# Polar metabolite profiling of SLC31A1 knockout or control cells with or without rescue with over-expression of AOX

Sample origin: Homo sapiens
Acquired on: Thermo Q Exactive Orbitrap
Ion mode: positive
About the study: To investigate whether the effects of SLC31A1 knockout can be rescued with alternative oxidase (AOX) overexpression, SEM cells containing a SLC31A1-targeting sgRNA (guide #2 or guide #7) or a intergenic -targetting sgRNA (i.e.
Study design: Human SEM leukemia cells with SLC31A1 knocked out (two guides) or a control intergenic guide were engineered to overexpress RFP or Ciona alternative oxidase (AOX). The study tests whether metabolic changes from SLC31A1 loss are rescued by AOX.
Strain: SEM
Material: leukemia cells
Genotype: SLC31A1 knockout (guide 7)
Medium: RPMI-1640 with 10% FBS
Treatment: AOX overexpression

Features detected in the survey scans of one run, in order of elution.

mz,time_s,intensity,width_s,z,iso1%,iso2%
218.114,456,6.9e4,15,-,-,-
232.129,456,6.7e4,14,-,-,-
255.109,456,6.0e4,14,-,-,-
135.076,456,5.5e4,17,-,-,-
369.078,456,5.3e4,19,-,-,-
379.097,456,5.2e4,14,-,-,-
224.039,456,5.1e4,12,-,-,-
130.061,456,4.7e4,8,-,-,-
246.097,457,2.9e5,30,-,-,-
160.133,457,2.2e5,20,-,-,-
318.128,457,2.0e5,17,-,-,-
164.067,457,1.6e5,39,-,-,-
116.066,457,6.9e4,11,-,-,-
141.139,457,6.7e4,11,-,-,-
384.102,457,5.5e4,15,-,-,-
342.128,457,4.5e4,12,-,-,-
194.118,459,1.6e5,124,-,-,-
285.071,459,1.5e5,70,-,-,-
316.112,459,8.2e4,20,-,-,-
205.082,459,4.3e4,11,-,-,-
275.100,459,4.2e4,9,-,-,-
144.102,460,1.2e5,15,-,-,-
367.016,460,1.0e5,11,-,-,-
510.145,460,7.7e4,20,-,-,-
157.050,460,5.6e4,9,-,-,-
174.059,460,4.8e4,8,-,-,-
347.107,460,4.4e4,18,-,-,-
138.091,460,4.3e4,18,-,-,-
261.108,462,1.3e5,76,-,-,-
376.094,462,1.2e5,19,-,-,-
292.083,462,1.0e5,12,-,-,-
346.087,462,8.7e4,40,-,-,-
448.118,462,8.3e4,15,-,-,-
301.066,462,5.3e4,10,-,-,-
256.045,463,8.9e4,25,-,-,-
385.134,463,7.6e4,9,-,-,-
159.186,463,7.2e4,21,-,-,-
344.058,463,6.4e4,24,-,-,-
361.074,463,5.2e4,14,-,-,-
170.118,463,5.1e4,11,-,-,-
220.129,463,5.0e4,22,-,-,-
173.092,465,4.0e5,21,-,-,-
168.077,465,3.7e5,21,-,-,-
273.119,465,1.5e5,43,-,-,-
217.071,465,8.1e4,42,-,-,-
413.067,465,7.0e4,18,-,-,-
291.118,465,5.9e4,26,-,-,-
209.003,465,5.8e4,9,-,-,-
391.086,466,2.4e5,25,-,-,-
158.092,466,1.3e5,19,-,-,-
373.074,466,8.4e4,25,-,-,-
395.128,466,5.2e4,10,-,-,-
359.038,468,2.0e5,9,-,-,-
243.097,468,1.6e5,25,-,-,-
306.074,468,1.2e5,13,-,-,-
77.091,468,6.0e4,12,-,-,-
158.081,468,5.8e4,7,-,-,-
205.191,469,1.8e5,76,-,-,-
244.129,469,1.5e5,19,-,-,-
434.079,469,1.0e5,10,-,-,-
347.107,469,7.7e4,19,-,-,-
84.064,469,6.6e4,16,-,-,-
163.071,471,3.4e5,15,-,-,-
172.061,471,2.9e5,73,-,-,-
362.085,471,1.8e5,15,-,-,-
332.061,471,1.4e5,18,-,-,-
178.035,471,1.3e5,30,-,-,-
326.088,471,1.2e5,10,-,-,-
151.029,471,1.2e5,33,-,-,-
154.044,471,1.1e5,10,-,-,-
363.139,471,8.8e4,37,-,-,-
322.112,471,8.0e4,24,-,-,-
362.043,471,8.0e4,52,-,-,-
412.097,471,7.5e4,9,-,-,-
195.061,472,2.3e5,43,-,-,-
331.043,472,2.1e5,12,-,-,-
500.105,472,1.6e5,15,-,-,-
349.086,472,1.6e5,61,-,-,-
356.108,472,1.6e5,42,-,-,-
120.062,472,9.7e4,37,-,-,-
370.133,472,7.6e4,25,-,-,-
130.086,472,6.5e4,25,-,-,-
376.134,474,2.6e5,51,-,-,-
390.113,474,2.4e5,12,-,-,-
149.027,474,2.4e5,13,-,-,-
272.088,474,1.7e5,39,-,-,-
334.113,474,1.3e5,43,-,-,-
221.065,474,1.2e5,19,-,-,-
178.123,474,1.1e5,70,-,-,-
374.118,474,1.0e5,39,-,-,-
415.097,474,9.2e4,25,-,-,-
198.040,474,8.6e4,10,-,-,-
451.119,474,8.1e4,18,-,-,-
122.070,474,7.6e4,39,-,-,-
385.127,475,2.4e5,15,-,-,-
159.076,475,2.3e5,33,-,-,-
471.113,475,1.7e5,7,-,-,-
269.077,475,1.4e5,19,-,-,-
375.149,475,1.4e5,43,-,-,-
156.077,475,1.2e5,9,-,-,-
